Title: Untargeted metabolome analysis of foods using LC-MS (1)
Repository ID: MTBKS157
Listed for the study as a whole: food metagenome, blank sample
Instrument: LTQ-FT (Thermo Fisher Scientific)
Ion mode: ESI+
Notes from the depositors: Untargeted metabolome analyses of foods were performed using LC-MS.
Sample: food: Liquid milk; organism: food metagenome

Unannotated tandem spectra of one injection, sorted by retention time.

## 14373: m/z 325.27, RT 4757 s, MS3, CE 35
109.0161, 102; 123.1514, 84; 151.1294, 41; 154.8441, 50; 169.0947, 59; 170.9641, 72; 173.3052, 45; 183.2683, 47; 184.9070, 39; 197.1190, 37; 201.2219, 125; 223.0247, 66; 225.1880, 69; 243.1916, 119; 247.3149, 545; 283.4069, 66; 289.3801, 57; 307.2960, 999

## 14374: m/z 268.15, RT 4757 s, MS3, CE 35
212.1072, 999; 252.1619, 78

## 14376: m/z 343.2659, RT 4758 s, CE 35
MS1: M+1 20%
307.2670, 34; 325.2693, 999

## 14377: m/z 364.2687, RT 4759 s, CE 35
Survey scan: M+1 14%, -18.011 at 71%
134.9379, 321; 138.9272, 87; 141.1703, 193; 154.9535, 114; 184.9647, 153; 205.1829, 85; 211.1982, 92; 225.2715, 140; 241.0371, 108; 251.2482, 118; 305.1559, 750; 312.7123, 222; 315.0342, 128; 328.6981, 640; 332.7357, 338; 335.2062, 115; 345.9951, 999; 347.1461, 698

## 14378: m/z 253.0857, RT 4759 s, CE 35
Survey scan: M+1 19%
94.8892, 284; 102.9104, 73; 130.9959, 60; 140.9174, 91; 147.0267, 232; 151.0561, 430; 151.9992, 158; 207.2505, 253; 209.1444, 505; 217.2383, 702; 224.8562, 552; 226.2093, 80; 235.2250, 999; 238.0977, 803; 238.9752, 91

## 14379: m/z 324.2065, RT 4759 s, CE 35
212.0852, 34; 268.2119, 999

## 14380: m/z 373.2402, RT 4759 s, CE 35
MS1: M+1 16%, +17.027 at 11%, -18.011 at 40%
117.0064, 77; 118.9610, 34; 183.0844, 81; 187.0652, 44; 192.0442, 142; 231.2364, 127; 255.0880, 67; 279.3108, 999; 281.2922, 34; 287.1642, 77; 298.9847, 52; 313.0663, 68; 324.1208, 44; 327.3563, 52; 337.2303, 299; 342.0905, 45; 355.2806, 951

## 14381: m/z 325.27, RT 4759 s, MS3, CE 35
109.0473, 45; 128.9753, 58; 136.8865, 62; 154.9864, 54; 159.1938, 87; 164.9292, 50; 173.1063, 64; 179.3676, 55; 195.1772, 52; 209.0628, 130; 211.1258, 55; 215.2591, 45; 225.2910, 69; 247.3043, 517; 283.0365, 62; 289.0609, 59; 291.4909, 47; 307.3292, 999

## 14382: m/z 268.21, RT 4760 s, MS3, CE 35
212.0223, 999; 252.2109, 33

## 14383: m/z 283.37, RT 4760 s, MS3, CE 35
94.9017, 372; 121.0148, 999; 135.2747, 395; 165.9834, 189; 222.4232, 370

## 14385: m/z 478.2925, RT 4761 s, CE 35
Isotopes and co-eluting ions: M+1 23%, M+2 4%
337.2596, 999; 460.1010, 42

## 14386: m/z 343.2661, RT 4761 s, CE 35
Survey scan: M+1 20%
307.3826, 58; 325.3250, 999

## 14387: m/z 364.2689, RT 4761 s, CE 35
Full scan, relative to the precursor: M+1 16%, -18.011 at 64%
112.9668, 147; 118.9692, 143; 136.9519, 405; 179.2257, 300; 187.2281, 143; 195.0999, 441; 203.1927, 612; 208.2419, 101; 211.2416, 123; 218.9524, 262; 241.2729, 205; 305.1297, 623; 314.7458, 102; 320.9432, 183; 328.7014, 161; 345.6770, 348; 346.4177, 999; 347.1585, 754

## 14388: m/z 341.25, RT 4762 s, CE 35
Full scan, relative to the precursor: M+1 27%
121.0538, 36; 189.0517, 32; 323.2753, 999

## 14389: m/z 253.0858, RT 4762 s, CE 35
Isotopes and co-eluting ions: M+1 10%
123.0072, 103; 129.0455, 69; 135.1657, 58; 151.0008, 999; 164.8792, 83; 167.0465, 197; 174.8757, 96; 176.9734, 193; 182.9264, 51; 197.1122, 479; 207.1436, 330; 211.1015, 162; 215.2320, 190; 217.1947, 64; 224.2410, 59; 225.1828, 384; 235.2227, 878; 238.1459, 203

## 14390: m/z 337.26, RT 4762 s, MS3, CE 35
106.7875, 648; 109.0275, 597; 121.0126, 516; 122.9705, 705; 133.0904, 670; 135.2367, 233; 147.3308, 313; 149.0910, 502; 151.2383, 295; 161.1740, 530; 163.2124, 318; 175.2650, 999; 177.1419, 272; 179.2950, 354; 184.8277, 219; 193.2390, 538; 245.2262, 831; 263.3463, 965

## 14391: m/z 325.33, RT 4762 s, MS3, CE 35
95.0797, 56; 108.9376, 90; 123.0068, 40; 128.7205, 63; 135.0097, 42; 137.1526, 36; 149.0110, 39; 151.1019, 84; 165.1596, 98; 169.0358, 147; 187.1274, 38; 196.9184, 92; 211.3037, 63; 243.3297, 97; 247.1860, 204; 279.1614, 128; 289.1063, 82; 307.2841, 999

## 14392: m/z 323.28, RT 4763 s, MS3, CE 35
105.0750, 53; 134.9234, 70; 148.9948, 75; 151.0680, 137; 159.2406, 78; 169.1629, 71; 171.2499, 129; 178.8497, 93; 211.3804, 211; 221.1985, 86; 238.9912, 108; 245.4301, 187; 253.1913, 190; 257.1920, 175; 277.4166, 87; 281.3610, 269; 287.3312, 71; 305.2433, 999

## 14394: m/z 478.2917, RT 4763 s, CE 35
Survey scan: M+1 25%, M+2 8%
337.3552, 999; 460.2494, 57

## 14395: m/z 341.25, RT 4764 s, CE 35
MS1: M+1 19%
120.9459, 37; 134.9726, 32; 245.2262, 33; 247.2977, 47; 323.2380, 999

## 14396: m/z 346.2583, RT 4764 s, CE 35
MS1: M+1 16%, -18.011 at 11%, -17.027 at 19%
150.9342, 126; 152.9329, 89; 166.9921, 157; 179.1268, 83; 191.1443, 376; 205.0095, 101; 213.0889, 125; 228.0633, 173; 234.9875, 352; 248.9021, 234; 251.0824, 156; 269.3295, 121; 279.2881, 126; 283.0767, 212; 293.2261, 521; 310.1867, 308; 328.3216, 999; 329.0240, 407

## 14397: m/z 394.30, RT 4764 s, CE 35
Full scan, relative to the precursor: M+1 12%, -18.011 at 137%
117.0130, 500; 272.8871, 440; 328.9851, 322; 352.8694, 999; 376.9878, 579; 378.1795, 307

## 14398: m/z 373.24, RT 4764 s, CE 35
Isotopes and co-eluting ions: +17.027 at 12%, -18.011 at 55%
131.1708, 39; 155.0461, 173; 157.0302, 104; 173.0656, 58; 187.0731, 142; 215.0748, 47; 268.3105, 128; 279.3350, 131; 281.3040, 105; 283.3440, 999; 285.2123, 30; 335.2644, 51; 355.2356, 666; 364.3261, 355

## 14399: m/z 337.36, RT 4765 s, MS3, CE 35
105.0532, 180; 121.0583, 202; 133.0069, 175; 135.0270, 999; 141.0904, 130; 145.2925, 266; 147.1186, 182; 149.1898, 799; 155.0427, 128; 161.1035, 196; 163.1556, 258; 175.2547, 430; 179.2203, 366; 189.2274, 429; 234.9291, 419; 263.3102, 589; 277.4152, 165; 319.5023, 288

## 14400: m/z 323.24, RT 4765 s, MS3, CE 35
108.8958, 93; 121.0055, 152; 135.0508, 159; 148.9166, 196; 154.8020, 128; 168.8358, 89; 183.0671, 200; 197.1016, 132; 205.3865, 180; 211.0082, 97; 221.0020, 72; 239.2180, 131; 245.4682, 171; 247.2919, 263; 287.3636, 140; 295.3203, 191; 303.4255, 77; 305.2193, 999

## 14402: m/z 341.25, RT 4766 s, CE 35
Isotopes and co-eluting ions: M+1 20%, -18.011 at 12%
247.1357, 30; 323.3343, 999

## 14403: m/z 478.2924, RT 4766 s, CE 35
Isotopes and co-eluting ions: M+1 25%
337.3588, 999; 378.1420, 30; 460.3544, 112

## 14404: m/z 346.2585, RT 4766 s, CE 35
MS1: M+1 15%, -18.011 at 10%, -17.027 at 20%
167.0639, 284; 181.0779, 224; 197.1489, 259; 205.0849, 555; 209.2591, 155; 211.2114, 206; 237.1892, 125; 240.0886, 169; 249.0462, 272; 253.2068, 498; 265.2986, 215; 267.2050, 558; 275.3258, 377; 293.2151, 255; 297.2125, 999; 310.9241, 520; 315.2567, 223; 327.6968, 410

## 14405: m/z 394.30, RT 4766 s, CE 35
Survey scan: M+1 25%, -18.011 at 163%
150.0627, 219; 159.1539, 331; 167.9045, 228; 230.9262, 175; 236.2296, 154; 267.2425, 61; 278.1109, 107; 311.1875, 250; 327.0403, 191; 341.2751, 999; 352.9909, 298; 364.2580, 360; 375.3930, 544; 377.4084, 467; 385.3695, 783

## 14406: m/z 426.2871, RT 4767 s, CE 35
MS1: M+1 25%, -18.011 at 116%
196.8791, 223; 366.4252, 226; 386.0678, 245; 388.3364, 245; 399.4232, 787; 407.7337, 181; 408.4049, 999

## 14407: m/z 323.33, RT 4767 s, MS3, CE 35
99.1916, 124; 121.1342, 124; 130.6858, 211; 156.9683, 130; 163.1721, 121; 169.0516, 537; 170.9018, 266; 183.0533, 213; 185.1822, 212; 199.2704, 253; 204.8010, 103; 245.4012, 92; 247.3092, 821; 262.9506, 155; 279.1471, 105; 281.4781, 200; 304.6970, 154; 305.3511, 999

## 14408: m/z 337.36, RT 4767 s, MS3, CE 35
99.0155, 561; 107.0665, 294; 120.9769, 135; 122.8562, 272; 135.0981, 481; 146.9129, 212; 149.1235, 437; 151.2608, 215; 160.9330, 999; 163.0761, 112; 165.0052, 393; 175.1676, 315; 177.1710, 113; 187.3827, 190; 223.2293, 124; 245.2035, 601; 263.3157, 260; 319.3576, 446

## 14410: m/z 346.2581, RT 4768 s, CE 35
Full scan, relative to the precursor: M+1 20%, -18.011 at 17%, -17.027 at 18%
146.9716, 148; 190.9469, 668; 193.2336, 109; 211.1685, 80; 221.0946, 117; 241.1319, 228; 253.2645, 152; 275.1779, 373; 287.2635, 185; 293.0983, 261; 294.1666, 186; 296.9840, 231; 300.9673, 113; 310.0693, 356; 311.0243, 240; 316.9879, 130; 328.2642, 999; 329.0384, 643

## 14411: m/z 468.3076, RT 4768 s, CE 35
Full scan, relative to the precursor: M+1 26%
184.0366, 189; 258.1968, 42; 432.2135, 42; 450.3509, 999

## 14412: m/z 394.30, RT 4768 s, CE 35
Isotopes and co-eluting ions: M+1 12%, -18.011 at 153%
149.0615, 268; 281.6981, 352; 295.3580, 272; 310.0773, 248; 329.3074, 495; 341.0971, 228; 350.1703, 367; 357.9818, 241; 359.0386, 347; 376.3373, 999; 385.1743, 946

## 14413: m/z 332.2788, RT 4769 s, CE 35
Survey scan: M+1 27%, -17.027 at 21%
149.0456, 432; 209.1288, 479; 213.0637, 136; 272.8936, 183; 315.2303, 999

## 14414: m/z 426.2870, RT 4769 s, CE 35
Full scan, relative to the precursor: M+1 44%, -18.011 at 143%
169.0999, 105; 256.0131, 111; 339.3528, 318; 342.9000, 250; 354.8870, 110; 372.8176, 119; 391.3239, 200; 407.2334, 234; 408.2193, 999; 409.2791, 143; 411.1565, 287

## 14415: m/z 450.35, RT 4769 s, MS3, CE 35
255.1479, 63; 391.3702, 999

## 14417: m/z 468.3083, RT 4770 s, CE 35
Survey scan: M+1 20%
184.1063, 248; 283.8336, 43; 368.4100, 40; 450.3201, 999; 451.5020, 32

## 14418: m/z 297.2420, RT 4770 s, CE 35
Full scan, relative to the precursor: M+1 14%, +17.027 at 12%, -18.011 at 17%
109.0962, 58; 126.9836, 36; 139.0009, 67; 209.1673, 34; 219.1906, 65; 225.1418, 32; 237.2115, 70; 239.1712, 154; 279.1726, 999

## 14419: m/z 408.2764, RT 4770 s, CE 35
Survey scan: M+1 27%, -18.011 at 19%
159.0847, 136; 178.1180, 204; 189.0027, 162; 217.0661, 211; 223.1200, 124; 225.0430, 178; 251.2303, 113; 265.2963, 114; 267.2518, 269; 298.9676, 148; 323.2091, 710; 339.1474, 138; 373.0580, 415; 377.0339, 123; 384.8846, 247; 386.1314, 216; 390.3289, 999; 391.3398, 201

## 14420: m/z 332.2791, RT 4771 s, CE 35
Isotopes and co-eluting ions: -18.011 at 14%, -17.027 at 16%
111.0755, 129; 122.9518, 142; 141.0950, 192; 177.1687, 115; 190.9352, 999; 194.9227, 350; 203.0155, 131; 209.1270, 103; 211.1718, 181; 223.1712, 519; 261.0191, 140; 279.2296, 637; 283.1502, 413; 291.1446, 170; 297.0579, 596; 301.3769, 105; 314.2469, 230; 315.1693, 849

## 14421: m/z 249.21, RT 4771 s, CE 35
100.8510, 34; 117.0655, 93; 133.0888, 55; 137.0167, 35; 154.9272, 32; 172.9147, 999; 174.9259, 33; 175.9899, 41; 207.2220, 55; 231.1160, 313

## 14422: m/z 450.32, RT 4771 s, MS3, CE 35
163.0519, 41; 180.8931, 99; 255.4902, 64; 391.2325, 999

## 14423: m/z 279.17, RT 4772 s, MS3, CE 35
94.6850, 226; 98.9661, 182; 120.8157, 92; 123.1420, 126; 137.0717, 155; 149.1845, 217; 152.9251, 116; 165.0773, 110; 167.3261, 99; 169.1935, 90; 183.1026, 270; 201.2303, 122; 203.2546, 186; 219.3646, 163; 221.2391, 897; 237.1706, 528; 243.2542, 775; 261.1385, 999

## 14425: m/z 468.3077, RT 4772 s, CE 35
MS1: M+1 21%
184.0633, 98; 450.4537, 999

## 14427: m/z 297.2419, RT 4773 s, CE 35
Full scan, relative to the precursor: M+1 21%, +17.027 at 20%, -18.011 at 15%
121.0610, 36; 139.1700, 59; 141.0692, 31; 183.0392, 77; 190.9235, 76; 200.7967, 31; 218.9051, 54; 221.2437, 39; 233.1816, 33; 237.2018, 52; 239.0843, 80; 241.1612, 47; 243.2393, 95; 251.2319, 43; 260.9178, 49; 263.1173, 45; 279.0955, 999

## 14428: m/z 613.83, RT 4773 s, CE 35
249.1044, 196; 268.9368, 139; 269.7849, 275; 282.1811, 165; 309.1799, 601; 371.2780, 170; 453.4513, 451; 517.1992, 283; 553.4597, 88; 568.3865, 138; 572.1428, 832; 575.0319, 747; 580.8137, 999; 595.2327, 640; 596.1513, 864

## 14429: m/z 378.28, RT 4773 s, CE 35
123.1603, 999; 126.8870, 809; 179.2016, 590; 256.1434, 228; 289.0900, 168; 297.2631, 564; 306.3770, 559; 318.3645, 603; 360.1607, 431

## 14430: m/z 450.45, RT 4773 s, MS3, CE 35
162.8834, 46; 255.3133, 131; 391.2939, 999

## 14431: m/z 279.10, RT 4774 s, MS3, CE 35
94.9292, 289; 104.9271, 91; 111.0672, 171; 133.1467, 142; 135.1945, 106; 137.0654, 104; 153.2406, 158; 156.9447, 104; 161.2802, 153; 169.1957, 133; 202.9758, 149; 207.3750, 186; 219.3513, 84; 221.3354, 698; 233.3672, 84; 237.0839, 792; 243.4810, 599; 261.0809, 999

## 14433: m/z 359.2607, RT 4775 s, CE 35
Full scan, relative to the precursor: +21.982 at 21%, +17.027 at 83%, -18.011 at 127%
133.1329, 48; 134.9295, 31; 233.2731, 63; 251.0990, 310; 261.0771, 57; 265.2843, 63; 275.0866, 129; 303.1216, 97; 323.3529, 70; 328.0782, 76; 341.2407, 999; 342.0045, 68

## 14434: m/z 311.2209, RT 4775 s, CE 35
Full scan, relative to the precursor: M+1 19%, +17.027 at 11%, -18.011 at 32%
181.1648, 52; 185.0437, 52; 194.9789, 78; 227.1449, 80; 233.2747, 50; 293.2420, 999; 298.1511, 70

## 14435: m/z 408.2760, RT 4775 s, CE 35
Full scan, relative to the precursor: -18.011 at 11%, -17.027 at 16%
143.1096, 141; 147.1292, 193; 153.0209, 144; 210.8609, 78; 241.2831, 113; 273.1738, 82; 279.1078, 76; 299.2861, 86; 320.0115, 379; 337.3864, 103; 341.2221, 357; 355.4166, 313; 358.7787, 117; 370.1151, 151; 372.8336, 180; 377.1316, 116; 390.1244, 999; 391.0780, 248

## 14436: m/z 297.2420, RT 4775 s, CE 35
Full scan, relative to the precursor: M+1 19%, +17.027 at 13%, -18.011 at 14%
150.9948, 45; 221.2289, 51; 237.1550, 65; 239.1452, 111; 256.1429, 35; 279.2164, 999

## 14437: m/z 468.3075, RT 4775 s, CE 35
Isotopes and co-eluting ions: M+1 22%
139.0863, 58; 184.2053, 310; 325.3666, 59; 399.4606, 31; 401.9158, 65; 450.9026, 999

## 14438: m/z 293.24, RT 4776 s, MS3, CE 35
135.1576, 162; 149.1847, 269; 151.1250, 83; 203.2611, 142; 206.9516, 115; 211.0477, 191; 223.2127, 87; 239.0739, 106; 257.2550, 213; 275.2225, 999

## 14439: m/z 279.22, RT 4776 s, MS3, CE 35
93.1155, 153; 135.0541, 166; 148.6104, 242; 154.8384, 138; 159.3827, 178; 165.2645, 169; 179.1550, 236; 207.1199, 394; 211.2428, 152; 217.1332, 105; 219.2066, 171; 221.1287, 999; 237.0784, 746; 243.3539, 160; 250.0419, 335; 256.5590, 362; 261.3138, 885; 270.2556, 220

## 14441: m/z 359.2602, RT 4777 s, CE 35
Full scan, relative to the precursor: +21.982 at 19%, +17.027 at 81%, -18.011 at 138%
121.0043, 61; 151.0437, 36; 187.0143, 31; 247.2080, 71; 251.2800, 256; 290.2792, 51; 310.1836, 67; 323.3810, 51; 329.4036, 34; 331.2529, 66; 340.7003, 146; 341.3329, 999; 349.9926, 38

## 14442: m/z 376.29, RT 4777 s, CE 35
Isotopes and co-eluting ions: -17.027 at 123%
162.9890, 47; 192.9384, 59; 309.2867, 131; 340.7270, 342; 341.4097, 999; 355.1518, 151; 358.0106, 176; 359.0530, 463

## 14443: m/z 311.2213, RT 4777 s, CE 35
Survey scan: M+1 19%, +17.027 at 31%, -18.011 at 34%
143.1304, 40; 169.0701, 43; 173.1359, 69; 181.0308, 67; 218.8364, 46; 251.0923, 32; 275.2139, 230; 283.2874, 33; 293.2377, 999

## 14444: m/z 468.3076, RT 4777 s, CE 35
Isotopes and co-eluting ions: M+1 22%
184.0645, 150; 221.2329, 40; 269.2164, 40; 438.3214, 44; 441.0275, 57; 450.3636, 75; 451.5033, 999

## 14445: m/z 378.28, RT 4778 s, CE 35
109.0203, 161; 113.0385, 151; 114.9828, 106; 123.1524, 999; 169.1120, 141; 243.1066, 263; 248.0410, 742; 271.1888, 247; 288.9064, 553; 309.2751, 669; 319.3016, 220; 342.9577, 727; 359.1062, 83; 360.1216, 792; 361.0194, 180

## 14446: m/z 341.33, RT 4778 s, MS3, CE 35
128.9706, 185; 146.9624, 333; 177.2741, 112; 223.9880, 869; 226.9831, 185; 232.9727, 101; 251.4089, 340; 269.0800, 153; 272.5952, 165; 323.3112, 999

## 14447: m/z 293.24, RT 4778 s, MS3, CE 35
106.7798, 67; 125.1022, 205; 147.1271, 39; 149.1982, 43; 155.3825, 50; 173.3164, 42; 175.1529, 103; 191.3742, 145; 195.0210, 41; 209.3204, 45; 217.2324, 57; 229.0214, 35; 233.5135, 49; 235.3811, 46; 249.4600, 69; 251.4009, 99; 265.4025, 77; 275.2701, 999

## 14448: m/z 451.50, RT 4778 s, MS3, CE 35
391.6922, 226; 392.3578, 999; 404.9215, 41; 433.7143, 43

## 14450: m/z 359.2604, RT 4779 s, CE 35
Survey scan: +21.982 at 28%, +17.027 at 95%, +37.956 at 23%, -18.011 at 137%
161.1316, 68; 163.1945, 37; 212.9536, 49; 247.3030, 53; 251.1613, 597; 313.3554, 48; 315.3040, 44; 341.3372, 999; 342.3490, 49

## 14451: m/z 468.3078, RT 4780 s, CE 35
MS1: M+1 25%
184.1199, 193; 451.4985, 999

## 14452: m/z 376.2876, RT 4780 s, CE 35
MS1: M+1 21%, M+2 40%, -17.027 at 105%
150.9180, 313; 168.8872, 76; 207.0016, 157; 226.9664, 44; 243.0467, 227; 262.0555, 53; 286.2031, 109; 311.0934, 129; 327.0985, 356; 341.3818, 999; 359.2776, 475

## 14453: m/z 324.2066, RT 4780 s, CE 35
212.1284, 34; 268.2574, 999

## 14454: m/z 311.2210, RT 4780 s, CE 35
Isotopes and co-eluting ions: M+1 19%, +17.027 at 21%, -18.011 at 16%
152.8932, 40; 155.0586, 37; 183.1863, 34; 199.1239, 49; 221.1170, 60; 225.2111, 87; 236.9024, 41; 252.9894, 115; 265.1312, 34; 275.1517, 274; 293.1914, 999

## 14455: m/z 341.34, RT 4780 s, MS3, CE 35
109.1819, 34; 118.6605, 60; 171.1339, 66; 173.2578, 186; 187.0948, 49; 203.0156, 84; 229.0825, 83; 233.1315, 283; 239.1895, 52; 245.3641, 45; 247.4039, 338; 251.3674, 286; 305.3022, 132; 323.2126, 999

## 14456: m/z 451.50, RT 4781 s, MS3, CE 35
163.2162, 91; 256.0967, 56; 304.7006, 129; 391.3358, 358; 392.3418, 999; 402.0852, 341

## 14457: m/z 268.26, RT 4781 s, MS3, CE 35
212.1447, 999; 252.2097, 75
